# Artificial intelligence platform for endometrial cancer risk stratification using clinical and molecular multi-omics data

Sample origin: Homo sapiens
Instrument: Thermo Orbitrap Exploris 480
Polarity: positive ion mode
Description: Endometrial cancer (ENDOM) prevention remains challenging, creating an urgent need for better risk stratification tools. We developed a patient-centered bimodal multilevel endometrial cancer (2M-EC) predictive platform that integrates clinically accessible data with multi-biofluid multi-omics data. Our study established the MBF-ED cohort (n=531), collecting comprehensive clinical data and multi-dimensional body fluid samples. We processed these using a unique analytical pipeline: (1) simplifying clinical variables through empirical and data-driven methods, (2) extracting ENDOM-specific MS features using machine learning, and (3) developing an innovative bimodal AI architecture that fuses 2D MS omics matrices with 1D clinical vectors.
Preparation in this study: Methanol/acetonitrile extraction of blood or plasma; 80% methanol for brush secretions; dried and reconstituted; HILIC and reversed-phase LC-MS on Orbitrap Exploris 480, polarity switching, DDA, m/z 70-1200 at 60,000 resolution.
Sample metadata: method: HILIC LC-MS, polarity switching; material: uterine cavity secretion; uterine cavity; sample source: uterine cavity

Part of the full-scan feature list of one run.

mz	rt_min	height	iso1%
535.818	3.44	1.1e6	50
558.386	3.44	8.1e5	-
123.988	3.44	6.2e5	-
350.086	3.44	5.6e5	-
334.112	3.44	5.6e5	-
524.423	3.44	5.3e5	-
729.590	3.45	3.9e6	42
878.604	3.45	2.6e6	47
180.088	3.45	2.5e6	-
599.503	3.45	2.3e6	-
182.048	3.45	2.0e6	-
524.827	3.45	1.7e6	54
356.280	3.45	1.7e6	-
1048.647	3.45	1.6e6	60
543.805	3.45	1.3e6	51
163.050	3.45	1.1e6	-
312.130	3.45	9.9e5	-
881.513	3.45	6.4e5	66
739.514	3.46	3.9e6	-
725.556	3.46	3.2e6	41
448.319	3.46	1.8e6	50
741.529	3.46	1.7e6	56
172.097	3.46	1.7e6	-
232.062	3.46	1.7e6	-
77.951	3.46	1.1e6	-
576.281	3.46	8.7e5	-
664.467	3.46	7.3e5	-
484.348	3.46	5.2e5	-
563.368	3.46	5.0e5	-
252.171	3.46	4.8e5	-
488.311	3.47	1.8e6	-
122.081	3.47	4.9e5	-
510.294	3.47	4.7e5	-
809.588	3.47	4.7e5	-
697.525	3.48	1.7e6	44
689.559	3.48	1.1e6	46
673.528	3.49	3.2e6	54
509.379	3.49	3.0e6	-
592.470	3.49	2.8e6	41
470.332	3.49	2.0e6	62
740.519	3.49	1.9e6	-
486.295	3.49	1.5e6	-
549.351	3.49	1.1e6	67
514.359	3.49	9.0e5	92
671.501	3.49	8.0e5	-
532.374	3.49	7.0e5	-
566.428	3.49	6.6e5	-
411.235	3.49	6.3e5	-
534.269	3.49	5.3e5	-
572.370	3.50	3.8e6	-
366.264	3.50	1.7e6	-
590.321	3.50	1.6e6	32
565.818	3.50	1.4e6	49
922.630	3.50	1.2e6	59
713.499	3.50	9.9e5	-
856.510	3.50	9.6e5	67
580.346	3.50	6.6e5	-
828.515	3.50	6.2e5	-
546.256	3.50	5.4e5	-
695.509	3.50	5.4e5	-
590.455	3.52	1.6e6	-
952.677	3.52	1.2e6	50
485.356	3.52	1.1e6	-
690.526	3.52	1.1e6	-
463.342	3.52	9.6e5	-
841.528	3.52	8.3e5	-
490.352	3.52	7.8e5	-
693.476	3.52	7.5e5	-
298.115	3.52	6.5e5	-
461.283	3.52	5.7e5	-
822.605	3.52	5.3e5	-
557.832	3.53	1.0e6	-
832.510	3.53	8.4e5	-
171.149	3.53	5.6e5	-
113.071	3.53	5.4e5	-
651.534	3.54	5.3e6	49
909.546	3.54	2.8e6	46
439.301	3.54	2.6e6	-
858.524	3.54	2.5e6	62
834.525	3.54	2.1e6	59
564.439	3.54	1.9e6	-
546.840	3.54	1.8e6	-
1092.673	3.54	1.8e6	73
647.509	3.54	1.2e6	-
887.563	3.54	1.2e6	66
925.520	3.54	1.1e6	57
874.499	3.54	1.1e6	-
907.530	3.54	1.0e6	-
1113.601	3.54	6.3e5	-
507.248	3.54	5.8e5	-
236.128	3.54	5.3e5	-
931.529	3.54	4.8e5	-
625.519	3.55	5.5e6	45
836.543	3.55	4.9e6	57
820.598	3.55	4.2e6	-
487.280	3.55	3.1e6	-
864.624	3.55	2.9e6	50
777.576	3.55	2.5e6	39
653.549	3.55	1.9e6	44
908.651	3.55	1.8e6	-
